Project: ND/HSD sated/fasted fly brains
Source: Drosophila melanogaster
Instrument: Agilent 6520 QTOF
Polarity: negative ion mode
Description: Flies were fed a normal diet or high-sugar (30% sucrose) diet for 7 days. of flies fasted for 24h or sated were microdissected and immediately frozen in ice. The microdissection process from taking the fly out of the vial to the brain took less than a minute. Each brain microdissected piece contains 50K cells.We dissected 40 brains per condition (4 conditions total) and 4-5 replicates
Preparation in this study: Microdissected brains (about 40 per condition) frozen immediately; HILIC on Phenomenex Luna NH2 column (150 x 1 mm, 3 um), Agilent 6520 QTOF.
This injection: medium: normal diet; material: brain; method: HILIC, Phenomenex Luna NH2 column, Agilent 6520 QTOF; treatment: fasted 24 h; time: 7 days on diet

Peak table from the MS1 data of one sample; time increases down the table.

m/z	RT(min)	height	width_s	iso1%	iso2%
254.908	10.73	7.7e2	8	-	-
233.922	10.75	9.4e2	7	-	-
203.022	10.76	9.9e2	27	-	-
94.981	10.76	8.9e2	54	-	-
325.019	10.76	8.2e2	41	-	-
992.507	10.76	7.0e2	19	94	-
292.892	10.85	1.3e3	56	-	-
176.927	10.85	8.9e2	15	-	-
198.961	10.85	7.8e2	22	-	-
214.916	10.90	7.0e2	8	-	-
978.495	10.91	8.0e2	19	89	-
193.054	10.93	8.8e2	35	-	-
270.883	10.95	1.2e3	26	-	-
210.922	10.96	1.2e3	17	-	-
249.033	10.96	1.2e3	17	-	-
233.924	11.00	1.1e3	19	-	-
234.920	11.00	1.0e3	14	-	-
174.954	11.01	1.7e3	110	-	-
208.934	11.01	1.2e3	16	-	-
310.900	11.03	8.8e2	39	-	-
132.935	11.05	1.2e3	31	-	-
288.908	11.05	1.0e3	49	-	-
177.038	11.08	9.5e2	12	-	-
249.029	11.10	8.9e2	6	-	-
701.188	11.10	7.1e2	6	-	-
665.213	11.11	1.9e3	39	34	-
134.972	11.13	1.3e3	43	-	-
246.896	11.13	7.3e2	6	-	-
233.044	11.15	1.2e3	13	-	-
156.951	11.16	2.1e3	21	-	-
199.170	11.16	7.3e2	26	-	-
98.952	11.18	1.8e3	16	-	-
204.912	11.18	1.6e3	14	-	-
138.941	11.20	1.4e3	62	-	-
254.959	11.23	2.3e3	22	-	-
244.907	11.23	1.0e3	9	-	-
254.957	11.25	2.2e3	9	-	-
254.903	11.25	1.3e3	17	-	-
94.980	11.25	1.2e3	28	-	-
350.867	11.25	1.0e3	12	-	-
164.968	11.26	1.2e3	5	-	-
158.950	11.26	7.2e2	13	-	-
228.931	11.28	2.4e3	11	-	-
270.938	11.28	1.6e3	8	-	-
400.869	11.28	1.5e3	8	-	-
230.921	11.28	1.3e3	14	-	-
310.930	11.28	1.2e3	12	-	-
143.108	11.28	1.1e3	12	-	-
336.904	11.28	8.1e2	8	-	-
408.832	11.28	7.6e2	10	-	-
286.897	11.30	2.4e3	10	-	-
354.857	11.30	1.3e3	13	-	-
176.929	11.30	1.3e3	27	-	-
400.865	11.30	1.2e3	13	-	-
257.046	11.30	1.1e3	10	-	-
276.941	11.31	1.7e3	12	-	-
115.077	11.31	8.2e2	11	-	-
458.829	11.31	7.9e2	10	-	-
238.957	11.31	7.8e2	6	-	-
701.192	11.33	9.7e2	9	-	-
458.822	11.33	8.1e2	11	-	-
392.935	11.33	8.1e2	9	-	-
174.920	11.33	7.7e2	9	-	-
392.855	11.35	1.4e3	9	-	-
691.974	11.35	1.2e3	39	-	-
230.917	11.35	1.2e3	8	-	-
1030.012	11.35	1.1e3	28	-	-
248.896	11.35	1.0e3	8	-	-
556.779	11.35	7.9e2	8	-	-
1015.981	11.35	7.3e2	12	-	-
238.888	11.36	2.1e3	8	-	-
368.975	11.36	2.0e3	16	-	-
410.821	11.36	1.7e3	10	-	-
180.932	11.36	1.4e3	11	-	-
344.852	11.36	1.4e3	11	-	-
516.786	11.36	1.0e3	12	-	-
346.846	11.36	1.0e3	6	-	-
410.894	11.36	1.0e3	8	-	-
99.006	11.36	9.6e2	25	-	-
368.895	11.36	8.7e2	6	-	-
143.020	11.36	8.0e2	6	-	-
286.971	11.38	2.5e3	15	-	-
306.853	11.38	1.8e3	16	-	-
352.943	11.38	1.5e3	13	-	-
164.975	11.38	1.4e3	8	-	-
450.816	11.38	1.0e3	8	-	-
412.816	11.38	9.8e2	13	-	-
450.978	11.38	9.4e2	13	-	-
508.779	11.38	8.5e2	12	-	-
574.748	11.38	7.1e2	5	-	-
248.892	11.40	1.3e3	7	-	-
402.812	11.40	1.3e3	5	-	-
258.986	11.40	1.2e3	17	-	-
404.805	11.40	1.1e3	8	-	-
288.897	11.40	9.2e2	6	-	-
176.044	11.41	2.0e3	28	-	-
198.968	11.41	2.0e3	5	-	-
420.774	11.41	1.7e3	22	-	-
240.881	11.41	1.4e3	9	-	-
410.899	11.41	1.2e3	6	-	-
434.944	11.41	1.1e3	14	-	-
127.001	11.41	9.8e2	16	-	-
322.965	11.41	9.6e2	9	-	-
258.046	11.41	8.4e2	10	-	-
234.002	11.41	7.8e2	8	-	-
262.930	11.43	1.7e3	16	-	-
362.816	11.43	1.6e3	19	-	-
328.899	11.43	1.5e3	16	-	-
296.846	11.43	1.4e3	10	-	-
468.779	11.43	1.1e3	10	-	-
584.699	11.43	9.6e2	13	-	-
131.045	11.43	8.7e2	22	-	-
510.770	11.43	8.1e2	6	-	-
446.813	11.43	7.5e2	16	-	-
344.932	11.45	1.8e3	13	-	-
224.933	11.45	1.2e3	21	-	-
536.696	11.45	1.1e3	7	-	-
402.893	11.45	1.1e3	7	-	-
260.847	11.45	1.0e3	6	-	-
378.930	11.45	9.8e2	7	-	-
526.741	11.45	9.7e2	5	-	-
264.926	11.45	9.1e2	7	-	-
464.764	11.45	7.7e2	13	-	-
362.895	11.46	2.2e3	20	-	-
364.893	11.46	2.1e3	20	-	-
414.757	11.46	1.5e3	17	-	-
540.688	11.46	1.5e3	6	-	-
298.839	11.46	1.3e3	19	-	-
520.726	11.46	1.3e3	16	-	-
462.765	11.46	1.2e3	13	-	-
354.802	11.46	1.1e3	19	-	-
183.004	11.46	8.5e2	23	-	-
346.926	11.46	8.0e2	17	-	-
412.763	11.46	8.0e2	5	-	-
404.887	11.46	7.9e2	10	-	-
504.768	11.46	7.7e2	11	-	-
358.941	11.46	6.9e2	7	-	-
263.011	11.48	2.1e3	12	-	-
200.887	11.48	2.0e3	19	-	-
426.937	11.48	1.7e3	8	-	-
432.725	11.48	1.7e3	5	-	-
364.811	11.48	1.7e3	16	-	-
320.890	11.48	1.4e3	19	-	-
388.938	11.48	1.3e3	22	-	-
508.939	11.48	1.0e3	14	-	-
460.768	11.48	9.8e2	18	-	-
522.720	11.48	9.2e2	16	-	-
340.982	11.48	9.1e2	11	-	-
292.888	11.48	8.6e2	11	-	-
470.938	11.48	7.6e2	12	-	-
568.729	11.48	7.5e2	8	-	-
480.727	11.50	1.8e3	16	-	-
492.987	11.50	1.5e3	22	-	-
550.944	11.50	9.6e2	20	-	-
258.982	11.50	9.1e2	10	-	-
462.845	11.50	9.0e2	11	-	-
306.025	11.50	8.8e2	19	-	-
460.930	11.50	8.0e2	13	-	-
404.965	11.50	7.4e2	19	-	-
272.003	11.50	7.2e2	13	-	-
486.889	11.50	7.2e2	14	-	-
306.937	11.55	1.7e3	9	-	-
402.888	11.55	1.1e3	12	-	-
484.976	11.55	1.1e3	18	-	-
502.854	11.55	1.1e3	12	-	-
480.800	11.55	9.4e2	7	-	-
460.845	11.55	9.1e2	12	-	-
374.764	11.56	2.3e3	9	-	-
538.688	11.56	2.0e3	15	-	-
282.891	11.56	1.9e3	21	-	-
468.943	11.56	1.5e3	21	-	-
444.898	11.56	1.4e3	17	-	-
364.975	11.56	1.3e3	9	-	-
536.689	11.56	1.3e3	16	-	-
422.846	11.56	1.2e3	15	-	-
396.813	11.56	9.0e2	17	-	-
450.977	11.56	8.2e2	6	-	-
354.870	11.56	8.2e2	9	-	-
524.296	11.56	7.0e2	9	-	-
296.924	11.58	1.9e3	19	-	-
478.731	11.58	1.5e3	16	-	-
596.646	11.58	1.4e3	12	-	-
274.878	11.58	1.2e3	17	-	-
272.879	11.58	1.2e3	9	-	-
416.754	11.58	1.1e3	18	-	-
282.972	11.58	9.7e2	6	-	-
238.966	11.58	8.7e2	7	-	-
260.843	11.60	1.8e3	17	-	-
530.679	11.60	1.7e3	9	-	-
526.901	11.60	1.1e3	16	-	-
594.649	11.60	1.0e3	9	-	-
772.513	11.60	8.5e2	6	-	-
652.605	11.60	8.4e2	7	-	-
436.881	11.60	7.3e2	8	-	-
608.598	11.61	2.0e3	12	-	-
590.630	11.61	1.7e3	9	-	-
552.638	11.61	1.6e3	7	-	-
588.639	11.61	1.6e3	6	-	-
668.556	11.61	9.9e2	9	-	-
712.565	11.61	7.3e2	8	-	-
469.025	11.63	2.1e3	18	-	-
434.720	11.63	2.1e3	13	-	-
340.850	11.63	1.5e3	14	-	-
154.879	11.63	1.5e3	9	-	-
376.763	11.63	1.3e3	9	-	-
494.679	11.63	1.3e3	9	-	-
378.930	11.63	1.1e3	5	-	-
498.641	11.63	1.0e3	8	-	-
504.851	11.63	1.0e3	5	-	-
446.896	11.63	9.7e2	15	-	-
322.967	11.63	9.5e2	9	-	-
398.888	11.63	9.0e2	6	-	-
580.678	11.63	7.8e2	11	-	-
132.918	11.63	7.5e2	7	-	-
514.722	11.63	7.2e2	7	-	-
664.565	11.63	7.2e2	10	-	-
548.640	11.65	2.5e3	8	-	-
280.894	11.65	2.4e3	21	-	-
492.679	11.65	2.3e3	14	-	-
432.724	11.65	2.2e3	7	-	-
610.593	11.65	1.8e3	9	-	-
532.673	11.65	1.8e3	16	-	-
402.974	11.65	1.7e3	17	-	-
338.853	11.65	1.7e3	15	-	-
426.706	11.65	1.5e3	9	-	-
968.004	11.65	1.3e3	21	-	-
486.665	11.65	1.2e3	7	-	-
654.606	11.65	1.1e3	9	-	-
422.933	11.65	9.9e2	5	-	-
526.983	11.65	9.8e2	15	-	-
438.881	11.65	8.2e2	8	-	-
714.560	11.65	8.1e2	14	-	-
436.722	11.65	7.7e2	12	-	-
766.509	11.65	7.5e2	11	-	-
446.669	11.66	2.2e3	8	-	-
444.978	11.66	2.1e3	17	-	-
420.935	11.66	1.6e3	15	-	-
546.639	11.66	1.6e3	12	-	-
96.921	11.66	1.2e3	13	-	-
143.021	11.66	1.0e3	22	-	-
366.751	11.66	8.0e2	9	-	-
710.569	11.66	7.8e2	16	-	-
414.836	11.66	7.4e2	12	-	-
528.898	11.66	7.2e2	19	-	-
646.614	11.68	8.0e2	11	-	-
594.675	11.68	7.7e2	6	-	-
550.671	11.71	2.4e3	10	-	-
548.673	11.71	2.3e3	15	-	-
198.934	11.71	2.1e3	10	-	-
181.051	11.71	2.0e3	16	-	-
780.487	11.71	1.4e3	10	-	-
403.016	11.71	1.4e3	10	-	-
282.934	11.71	1.3e3	15	-	-
338.897	11.71	1.1e3	18	-	-
774.486	11.71	1.1e3	15	-	-
778.476	11.71	1.1e3	14	-	-
176.086	11.71	9.0e2	6	-	-
726.533	11.71	8.2e2	18	-	-
786.484	11.71	8.1e2	15	-	-
323.013	11.71	7.7e2	10	-	-
283.307	11.71	7.2e2	10	-	-
492.716	11.73	2.3e3	12	-	-
542.658	11.73	2.2e3	18	-	-
486.704	11.73	1.5e3	8	-	-
430.766	11.73	1.5e3	12	-	-
256.974	11.73	1.4e3	18	-	-
420.979	11.73	1.4e3	18	-	-
260.889	11.73	1.3e3	12	-	-
544.299	11.73	1.2e3	10	-	-
283.018	11.73	9.3e2	15	-	-
374.882	11.73	7.8e2	8	-	-
294.886	11.73	7.7e2	19	-	-
222.040	11.73	7.0e2	8	-	-
281.022	11.75	2.4e3	8	-	-
314.938	11.75	2.3e3	12	-	-
484.703	11.75	2.1e3	18	-	-
280.939	11.75	1.8e3	12	-	-
340.980	11.75	1.6e3	7	-	-
722.514	11.75	1.6e3	10	-	-
668.579	11.75	1.1e3	10	-	-
723.002	11.75	9.5e2	10	-	-
709.495	11.75	8.5e2	17	-	-
320.930	11.75	6.9e2	10	-	-
482.713	11.78	1.8e3	7	-	-
426.747	11.78	1.7e3	19	-	-
488.719	11.78	1.5e3	8	-	-
602.615	11.78	1.2e3	16	-	-
474.756	11.78	1.0e3	8	-	-
427.057	11.78	1.0e3	10	-	-
422.974	11.78	9.9e2	10	-	-
823.423	11.78	9.7e2	10	-	-
784.495	11.78	9.0e2	15	-	-
554.663	11.78	8.3e2	12	-	-
248.881	11.80	2.5e3	22	-	-
338.978	11.80	2.4e3	19	-	-
706.015	11.80	1.9e3	19	-	-
776.473	11.80	1.5e3	22	-	-
647.563	11.80	9.1e2	6	-	-
396.930	11.80	8.4e2	19	-	-
787.487	11.80	8.3e2	11	-	-
885.360	11.80	7.6e2	4	-	-
502.977	11.80	7.6e2	10	-	-
999.274	11.80	7.6e2	28	-	-
709.983	11.80	7.4e2	9	-	-
976.286	11.80	7.2e2	7	-	-
672.547	11.80	7.1e2	12	-	-
155.107	11.80	7.1e2	12	-	-
432.762	11.81	2.5e3	15	-	-
164.081	11.81	1.6e3	15	-	-
292.889	11.81	1.5e3	19	-	-
274.921	11.81	1.2e3	19	-	-
290.892	11.81	1.1e3	15	-	-
822.425	11.81	1.0e3	9	-	-
882.376	11.81	9.4e2	6	-	-
274.836	11.81	8.6e2	8	-	-
1090.205	11.81	8.5e2	27	-	-
318.930	11.81	7.5e2	18	-	-
850.385	11.83	1.5e3	24	-	-
1144.169	11.83	9.7e2	26	-	-
860.384	11.83	7.7e2	10	-	-
807.004	11.85	2.1e3	19	-	-
710.501	11.85	1.7e3	11	-	-
795.435	11.85	1.5e3	6	-	-
252.875	11.85	1.5e3	19	-	-
774.462	11.85	1.1e3	5	-	-
143.149	11.85	9.7e2	19	-	-
858.384	11.85	9.3e2	18	-	-
806.407	11.85	9.1e2	4	-	-
1027.257	11.85	8.1e2	14	-	-
1008.266	11.85	7.1e2	21	-	-
940.319	11.85	6.9e2	24	-	-
942.317	11.85	6.9e2	24	-	-
997.020	11.86	7.6e2	4	-	-
968.302	11.88	1.9e3	27	-	-
157.164	11.88	1.6e3	19	-	-
259.965	11.88	1.6e3	17	-	-
208.977	11.88	1.4e3	19	-	-
824.409	11.88	1.2e3	8	-	-
797.437	11.88	9.4e2	9	-	-
284.816	11.88	9.4e2	8	-	-
851.398	11.88	8.8e2	16	-	-
1148.156	11.88	8.2e2	21	-	-
768.469	11.88	8.1e2	11	-	-
143.062	11.88	7.3e2	9	-	-
998.280	11.88	7.1e2	25	-	-
1024.257	11.90	1.0e3	27	-	-
976.289	11.90	9.0e2	18	52	-
1034.243	11.90	8.9e2	29	-	-
1059.233	11.90	7.8e2	25	97	-
682.526	11.91	1.8e3	15	-	-
619.579	11.91	1.6e3	15	-	-
732.492	11.91	1.3e3	7	-	-
966.299	11.91	1.3e3	23	-	-
787.487	11.91	1.2e3	7	-	-
651.553	11.91	9.5e2	16	-	-
742.475	11.91	9.0e2	13	-	-
884.371	11.91	9.0e2	12	-	-
971.295	11.91	8.1e2	26	-	-
788.454	11.91	7.0e2	9	-	-
1040.223	11.91	6.9e2	24	-	-
800.433	11.93	2.3e3	7	-	-
674.537	11.93	2.1e3	13	-	-
314.942	11.93	2.0e3	5	-	-
710.999	11.93	1.8e3	16	-	-
910.345	11.93	1.7e3	28	53	-
791.477	11.93	1.6e3	22	-	-
152.976	11.93	1.5e3	8	-	-
677.533	11.93	1.4e3	19	-	-
650.555	11.93	1.3e3	9	-	-
825.411	11.93	1.2e3	13	81	59
460.685	11.93	1.2e3	7	-	-
516.643	11.93	1.2e3	12	-	-
247.084	11.93	1.2e3	8	-	-
578.258	11.93	1.1e3	9	-	-
580.591	11.93	1.0e3	15	-	-
458.688	11.93	9.9e2	15	-	-
626.572	11.93	8.7e2	14	-	-
340.893	11.93	7.5e2	7	-	-
1030.250	11.95	2.0e3	29	-	-
912.345	11.95	1.9e3	16	48	73
795.442	11.95	1.8e3	10	-	-
276.975	11.95	1.7e3	17	-	-
649.552	11.95	1.6e3	15	-	-
648.557	11.95	1.5e3	5	-	-
508.661	11.95	1.4e3	19	-	-
255.276	11.95	1.4e3	19	-	-
765.465	11.95	1.3e3	19	-	-
331.962	11.95	1.3e3	17	-	-
882.360	11.95	1.2e3	19	-	-
824.415	11.95	1.2e3	8	-	-
767.459	11.95	1.1e3	20	-	-
853.396	11.95	1.1e3	16	-	-
636.552	11.95	9.8e2	11	-	-
1036.241	11.95	7.5e2	25	-	-
692.510	11.95	7.3e2	12	-	-
134.957	11.95	7.2e2	12	-	-
1084.209	11.95	7.0e2	28	-	-
313.953	11.95	6.9e2	14	-	-
1057.230	11.96	8.4e2	22	87	-
970.297	11.98	2.4e3	26	-	-
